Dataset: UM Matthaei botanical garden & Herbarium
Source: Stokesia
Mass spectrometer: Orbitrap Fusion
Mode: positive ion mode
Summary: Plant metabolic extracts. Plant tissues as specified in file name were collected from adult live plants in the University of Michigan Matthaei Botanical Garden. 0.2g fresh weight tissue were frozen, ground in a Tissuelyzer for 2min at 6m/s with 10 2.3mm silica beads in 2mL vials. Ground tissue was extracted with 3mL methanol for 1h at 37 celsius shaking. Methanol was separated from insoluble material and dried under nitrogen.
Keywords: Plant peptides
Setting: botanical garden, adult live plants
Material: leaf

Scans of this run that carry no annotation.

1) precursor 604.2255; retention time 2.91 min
136.0620	4
143.0315	3
161.8853	3
163.1088	3
332.9968	7
394.1492	5
412.1618	16
419.6974	5
472.1824	100
509.9867	3
532.9908	3
604.2259	49

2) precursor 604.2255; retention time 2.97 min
136.0612	3
146.1674	3
162.1503	3
333.0223	10
394.1486	4
412.1604	11
472.1831	100
510.1774	3
604.2251	52

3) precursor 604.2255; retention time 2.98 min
82.9189	5
131.8823	6
147.9215	5
170.1001	5
326.9564	5
333.0034	14
333.0455	11
384.1642	7
394.1509	13
412.1618	21
419.6675	7
472.1821	100
514.5389	5
604.2253	68

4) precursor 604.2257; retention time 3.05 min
50.9857	3
99.8822	3
125.0835	3
136.0616	5
181.2164	3
270.6990	6
333.0187	10
333.0588	6
384.1683	4
394.1499	10
412.1616	20
419.6850	6
454.1671	7
472.1832	100
544.2027	6
563.2786	4
604.2242	40

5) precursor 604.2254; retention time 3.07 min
82.9191	4
136.0623	4
157.0049	3
270.7032	4
316.3699	3
333.0080	7
333.0463	9
333.0982	3
366.1544	4
378.3699	3
384.1664	7
394.1511	10
412.1623	24
419.6931	4
436.1694	3
472.1833	100
473.9275	4
604.2260	67

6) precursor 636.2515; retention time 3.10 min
55.9161	3
57.0426	3
68.9303	3
73.0871	3
82.9153	4
82.9197	3
101.8769	3
118.9512	3
332.9858	5
333.0225	9
333.0793	4
486.1985	11
504.2084	81
636.2504	100

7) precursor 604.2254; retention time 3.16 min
77.0890	1
82.9130	2
136.0626	2
213.0900	2
259.0969	2
299.0473	2
332.9699	3
333.0071	4
356.9539	2
384.1658	3
394.1494	8
412.1609	20
419.6884	2
454.1718	3
472.1828	100
516.2083	3
544.2056	5
604.2250	45

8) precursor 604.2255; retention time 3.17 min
82.9110	1
136.0616	1
332.9774	2
333.0214	3
366.1532	1
384.1675	2
394.1519	4
412.1614	10
454.1701	2
472.1828	100
604.2252	39

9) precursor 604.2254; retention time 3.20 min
107.1362	1
136.0617	3
153.9566	1
166.1980	1
228.2156	1
259.0965	2
384.1670	2
386.7667	1
394.1508	6
412.1613	15
425.4753	1
454.1746	2
472.1829	100
544.2065	3
604.2255	42

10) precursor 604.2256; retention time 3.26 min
136.0621	4
145.8212	2
163.8465	2
259.0946	3
267.7930	2
366.1559	4
384.1657	3
394.1524	20
412.1614	56
454.1730	4
472.1827	100
491.8308	2
544.2053	8
604.2253	73

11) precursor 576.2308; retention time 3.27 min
99.9228	6
199.0419	7
412.1635	10
444.1877	100
576.2327	47

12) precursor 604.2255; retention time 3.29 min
136.0618	5
213.0674	1
213.0903	2
238.0616	1
259.0965	2
277.1063	2
316.0528	2
328.9506	2
344.7501	1
366.1566	2
380.0080	1
384.1660	3
394.1505	20
412.1614	46
454.1724	3
472.1829	100
544.2070	7
604.2251	69

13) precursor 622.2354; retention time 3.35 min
136.0618	26
259.0960	3
268.1029	10
277.1086	5
295.1186	3
332.9462	6
332.9890	8
337.1278	7
358.9127	3
403.8671	3
409.9665	3
419.6907	5
430.1723	11
472.1827	4
490.1927	96
546.9636	3
557.0788	3
622.2350	100

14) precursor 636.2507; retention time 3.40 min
82.9227	5
133.0129	6
168.0591	5
179.9079	5
259.0969	12
277.1077	19
300.0438	7
332.9645	21
333.0018	6
404.7215	6
419.6723	8
472.1843	22
504.2074	66
636.2498	100

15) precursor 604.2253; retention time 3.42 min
136.0621	7
185.0965	1
189.0906	1
213.0912	2
217.0852	2
231.1013	2
241.0856	1
259.0949	4
268.1033	1
277.1073	1
366.1573	1
384.1663	1
394.1511	26
412.1616	59
454.1719	4
472.1827	100
544.2029	10
604.2250	81

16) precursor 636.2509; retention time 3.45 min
53.9031	3
118.0130	4
127.9974	4
136.0621	5
159.9769	4
239.1133	5
249.1129	6
259.0968	9
277.1071	14
278.3123	4
337.1280	10
373.0564	5
391.2072	5
444.1944	5
472.1808	27
504.2066	75
596.6193	4
636.2501	100

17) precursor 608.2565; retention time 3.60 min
130.0400	3
136.0621	14
215.1856	4
260.0770	6
301.7626	4
444.1835	12
476.2135	100
500.9951	4
604.3777	4
608.2553	98

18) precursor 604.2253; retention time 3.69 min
99.8888	2
136.0621	6
241.0857	3
259.0968	4
271.8643	2
350.1634	3
366.1570	4
384.1652	3
389.1407	2
394.1508	39
412.1612	51
454.1723	19
472.1830	93
526.1940	6
544.2007	11
604.2251	100

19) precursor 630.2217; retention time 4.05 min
110.1380	1
241.0856	2
253.1389	2
259.0962	2
285.0926	7
303.1034	7
374.4177	2
392.1511	2
437.1639	2
438.1586	100
454.1734	5
497.1810	2
498.1798	81
514.1929	7
570.2006	8
630.2220	53

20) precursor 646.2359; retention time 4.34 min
85.0277	4
129.0531	5
136.0618	5
152.0567	7
241.0862	4
259.0967	5
303.1035	6
303.2316	4
363.1252	3
366.1561	9
376.1402	4
394.1509	28
408.1666	5
454.1700	40
498.1986	9
514.1791	100
586.2147	8
646.2353	31

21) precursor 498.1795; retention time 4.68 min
113.0409	2
136.0618	12
185.0963	2
199.0753	2
213.0911	5
229.1034	1
241.0855	7
243.0813	2
257.0981	6
259.0966	3
261.0939	3
275.1087	2
285.0929	21
303.1034	13
321.1139	3
363.1246	3
438.1585	20
498.1795	100

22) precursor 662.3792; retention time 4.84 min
129.0548	33
147.0652	18
243.1377	8
244.1416	7
253.1951	11
254.1983	16
261.1847	8
262.1883	9
271.2055	39
272.2089	52
290.2193	9
299.2006	56
300.2039	83
317.2112	65
318.2145	100
335.2216	16
336.2252	25
446.2613	8

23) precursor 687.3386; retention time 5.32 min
111.0443	4
127.0391	3
129.0548	23
147.0652	15
253.1949	8
271.2049	5
288.2044	3
299.2007	35
309.1179	9
315.2161	16
316.1991	8
317.2107	3
333.2054	8
334.2093	11
361.2182	100
471.2541	3
489.2677	3
627.3842	3

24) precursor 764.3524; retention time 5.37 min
259.0962	1
330.2641	2
346.2585	1
348.2744	3
588.3544	1
606.3638	8
624.3748	13
648.3775	3
666.3846	22
684.3953	100

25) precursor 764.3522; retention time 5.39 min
206.0985	2
330.2630	2
348.2747	3
350.8112	2
588.3542	3
606.3658	8
624.3749	14
643.6450	2
648.3694	3
666.3854	23
684.3948	100
713.6007	2
747.6268	2

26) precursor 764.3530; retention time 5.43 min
74.9908	2
85.0289	2
185.8846	2
283.2072	3
301.2168	5
348.2762	3
426.4380	3
521.0771	2
624.3769	15
666.3839	11
684.3954	100

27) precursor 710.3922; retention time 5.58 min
169.0663	1
201.0906	1
213.0925	1
243.1011	1
257.0984	2
264.2303	1
285.0934	7
292.2264	1
303.1035	6
346.2589	2
360.2753	3
550.3331	2
596.3372	5
614.3499	2
632.3592	12
650.3698	27
692.3807	2
710.3918	100

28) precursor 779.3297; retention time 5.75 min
82.9051	10
82.9492	9
83.0331	10
227.0534	10
253.0321	14
271.0414	10
313.0891	12
331.1016	13
355.0979	16
373.1103	32
399.0917	16
417.0994	100
426.4316	8
670.1615	18
746.1393	10

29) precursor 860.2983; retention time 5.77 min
213.0907	9
217.0870	4
241.0865	9
243.0825	5
257.0982	12
259.0967	7
275.1067	4
285.0927	36
303.1032	21
363.1252	4
437.1577	4
438.1585	59
498.1797	35
641.1553	4
740.2566	5
800.2769	37
800.4153	5
860.2977	100

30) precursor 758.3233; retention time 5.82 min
137.0962	18
147.0806	8
161.0961	50
165.0910	100
184.0734	28
189.0911	10
197.1171	4
207.1019	80
207.1220	4
225.1124	36
241.0864	9
277.1057	8
278.8701	4
319.1156	5
350.6788	4
388.2627	4
453.4737	4
747.4493	6

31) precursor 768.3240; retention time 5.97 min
61.9392	2
158.9918	3
173.0874	3
191.9770	3
344.6847	3
588.3508	10
610.3354	30
648.3734	29
652.3451	7
670.1705	5
670.3560	100
688.3669	13

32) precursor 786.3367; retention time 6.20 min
163.1119	14
167.1068	9
169.0860	55
181.1224	11
191.1063	12
209.1173	9
213.0913	6
217.0855	7
227.1278	81
235.1146	6
241.0857	15
259.0969	20
277.1069	8
303.1035	19
321.1141	22
363.1244	13
529.2247	100
547.2347	14

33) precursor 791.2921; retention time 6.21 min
264.7451	6
429.1725	23
455.1733	6
481.2173	7
529.2192	7
551.2075	16
564.1034	6
569.2133	7
611.2347	11
713.2598	12
718.8814	6
773.2797	100
791.2910	11

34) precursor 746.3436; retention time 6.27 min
177.7980	3
359.2029	3
505.5340	4
514.3201	3
570.3406	6
574.4868	6
588.3491	4
630.3620	38
648.2782	3
648.3738	100
666.3853	77
666.4880	3

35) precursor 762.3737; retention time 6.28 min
57.9146	5
312.2540	17
386.9652	6
444.9262	7
497.5851	6
535.2715	8
566.1168	6
573.4862	13
632.3806	100
632.4815	11
650.3824	6
664.4045	85
682.4189	22
742.8448	7

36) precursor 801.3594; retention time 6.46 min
219.0178	9
237.0297	7
247.0119	16
265.0222	14
273.0277	8
347.0681	7
391.1799	15
393.0696	100
409.1893	22
437.1872	9
463.2019	11
553.2305	8
609.2954	11
673.6604	8
681.2762	10
737.3299	7
755.3542	50
801.3488	17

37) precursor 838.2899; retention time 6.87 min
63.9938	7
91.0999	5
112.1159	7
313.2734	12
314.2790	9
337.2707	11
577.5049	7
762.0352	9
778.2651	33
838.2875	100

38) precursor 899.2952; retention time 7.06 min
173.0603	1
213.0903	1
217.0860	2
231.1021	4
241.0859	1
259.0974	4
277.1068	6
313.1049	1
319.1177	4
341.0999	14
359.1110	3
401.1211	12
461.1420	100
502.1700	2

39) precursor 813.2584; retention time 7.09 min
239.2378	4
313.2738	36
314.2764	21
333.2673	4
333.3035	3
354.7742	2
417.1153	5
485.0655	2
539.2888	4
540.2905	8
551.5032	7
552.5084	23
670.0819	2
693.2167	11
735.9846	2
746.1868	4
753.2347	25
813.2574	100

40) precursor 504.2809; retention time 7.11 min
60.9324	8
99.0445	69
149.0597	15
159.0809	11
161.0592	33
177.0919	8
187.0762	10
191.1068	100
201.0917	39
205.0853	15
219.1012	26
229.0858	27
247.0962	69
261.0749	10
265.1060	16
303.1597	23
317.1745	10
321.1698	10

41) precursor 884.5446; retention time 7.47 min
473.1943	2
474.2045	3
506.2314	2
517.2240	3
530.2291	2
533.2181	18
534.2259	8
545.2187	34
546.2200	3
547.2340	11
562.2570	7
573.2128	2
574.2191	5
605.2394	34
606.2471	30
607.2567	3
852.5172	7
884.5443	100

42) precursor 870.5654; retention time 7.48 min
459.2177	4
460.2256	2
492.2532	3
505.2224	1
516.2534	1
519.2391	11
520.2473	7
531.2397	11
532.2456	1
533.2559	5
548.2794	7
560.2460	2
591.2601	10
592.2686	23
593.2757	5
594.2780	1
838.5393	3
870.5648	100

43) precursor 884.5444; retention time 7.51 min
473.1967	2
474.2070	3
500.2209	1
506.2318	2
517.2249	3
530.2322	3
533.2189	15
534.2252	9
545.2184	31
546.2252	2
547.2348	8
562.2574	7
574.2192	4
605.2399	36
606.2469	28
607.2556	3
852.5181	7
884.5445	100

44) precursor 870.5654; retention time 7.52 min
459.2187	3
460.2264	2
492.2518	3
505.2233	1
516.2531	2
519.2394	11
520.2471	9
531.2393	13
532.2491	1
533.2548	5
548.2784	6
560.2418	2
591.2606	10
592.2681	23
593.2751	4
594.2823	1
838.5380	3
870.5649	100

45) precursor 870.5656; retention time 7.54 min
459.2174	3
460.2260	2
492.2520	3
505.2213	1
516.2528	1
519.2393	12
520.2465	9
531.2391	12
532.2452	1
533.2551	5
548.2786	7
560.2406	2
591.2607	10
592.2681	24
593.2752	4
594.2830	1
838.5390	3
870.5649	100

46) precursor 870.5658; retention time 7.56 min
459.2181	3
460.2260	2
492.2519	3
505.2233	1
516.2508	1
519.2394	13
520.2469	9
531.2396	12
532.2473	1
533.2548	5
548.2787	6
560.2434	2
591.2603	11
592.2681	25
593.2753	4
594.2812	1
838.5396	3
870.5651	100

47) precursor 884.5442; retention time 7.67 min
473.1974	2
474.2052	3
506.2310	3
517.2250	3
530.2314	2
533.2186	18
534.2259	9
545.2184	34
546.2238	3
547.2341	9
562.2576	7
573.2147	2
574.2213	5
605.2396	36
606.2467	27
607.2559	3
852.5176	8
884.5443	100

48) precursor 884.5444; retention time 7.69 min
473.1967	2
474.2054	3
506.2305	3
517.2234	3
530.2312	3
533.2184	17
534.2255	8
545.2186	32
546.2243	3
547.2344	8
562.2573	8
573.2148	2
574.2200	4
605.2397	33
606.2467	26
607.2543	4
852.5195	7
884.5444	100

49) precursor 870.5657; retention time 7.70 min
459.2177	3
460.2252	2
492.2524	2
505.2231	1
516.2520	1
519.2393	12
520.2469	8
531.2393	12
532.2457	1
533.2549	6
548.2786	6
560.2416	2
591.2604	10
592.2679	25
593.2758	6
594.2808	2
838.5375	3
870.5649	100

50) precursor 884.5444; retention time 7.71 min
473.1969	3
474.2050	3
506.2322	3
517.2238	3
530.2316	2
533.2184	18
534.2258	9
545.2184	33
546.2244	3
547.2343	9
562.2571	7
573.2115	2
574.2202	4
605.2397	37
606.2467	27
607.2541	3
852.5182	7
884.5442	100

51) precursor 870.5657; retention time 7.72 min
459.2184	3
460.2253	2
492.2519	3
505.2242	1
516.2524	1
519.2393	12
520.2473	8
531.2394	12
532.2443	1
533.2550	7
548.2783	7
560.2405	2
591.2600	11
592.2679	23
593.2758	6
594.2783	2
838.5394	3
870.5649	100

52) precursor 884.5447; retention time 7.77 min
473.1969	3
474.2038	3
506.2308	3
517.2240	3
530.2307	3
533.2184	19
534.2263	9
545.2184	35
546.2235	2
547.2342	8
562.2578	8
573.2140	2
574.2200	4
605.2396	35
606.2469	28
607.2539	4
852.5176	8
884.5443	100

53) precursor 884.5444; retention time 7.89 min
473.1976	3
474.2050	4
506.2313	3
517.2239	3
530.2311	3
533.2184	19
534.2261	9
545.2185	34
546.2211	3
547.2346	9
562.2563	7
573.2151	2
574.2212	5
605.2398	37
606.2466	29
607.2549	4
852.5183	7
884.5446	100

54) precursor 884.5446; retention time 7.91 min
473.1978	3
474.2043	3
506.2312	2
517.2241	3
530.2321	3
533.2186	19
534.2260	9
545.2185	34
546.2231	3
547.2349	9
562.2579	7
573.2146	2
574.2209	4
605.2399	36
606.2468	26
607.2548	4
852.5181	7
884.5445	100

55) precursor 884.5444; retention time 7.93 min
473.1969	3
474.2050	4
506.2307	3
517.2237	3
530.2296	2
533.2185	18
534.2254	9
545.2186	35
546.2233	3
547.2344	10
562.2579	7
573.2134	2
574.2207	5
605.2396	37
606.2467	29
607.2540	4
852.5178	7
884.5443	100

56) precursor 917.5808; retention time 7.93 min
503.2445	26
520.2484	5
521.2552	17
547.2347	10
551.2675	17
552.2755	28
565.2449	39
579.2615	80
580.2700	10
606.2466	19
607.2560	47
621.2338	12
638.2680	5
639.2821	100
799.5486	13
858.5645	10
885.5524	54
917.5789	59

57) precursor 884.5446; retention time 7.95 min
473.1967	3
474.2054	3
506.2318	3
517.2236	3
530.2308	3
533.2183	17
534.2261	9
545.2184	33
546.2247	3
547.2346	9
562.2570	8
573.2128	2
574.2213	4
605.2394	35
606.2467	28
607.2542	4
852.5179	7
884.5441	100

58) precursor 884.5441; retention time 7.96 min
473.1963	2
474.2040	3
506.2317	2
517.2253	2
530.2319	2
533.2184	16
534.2265	8
545.2184	29
546.2239	2
547.2339	8
562.2581	7
573.2126	1
574.2195	4
605.2396	32
606.2468	24
607.2546	4
852.5184	7
884.5443	100

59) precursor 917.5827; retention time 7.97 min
480.2502	4
503.2448	25
517.2234	4
521.2557	15
547.2355	11
551.2691	19
552.2759	32
565.2451	36
579.2613	75
580.2694	11
606.2468	20
607.2556	51
621.2349	10
639.2820	100
799.5511	12
858.5640	12
885.5522	51
917.5768	60

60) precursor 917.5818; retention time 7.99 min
503.2444	25
517.2240	5
520.2472	6
521.2556	14
547.2343	13
551.2701	19
552.2780	29
565.2449	39
579.2612	74
580.2669	13
606.2479	20
607.2557	50
621.2309	12
639.2820	100
799.5513	13
858.5671	9
885.5518	52
917.5784	56
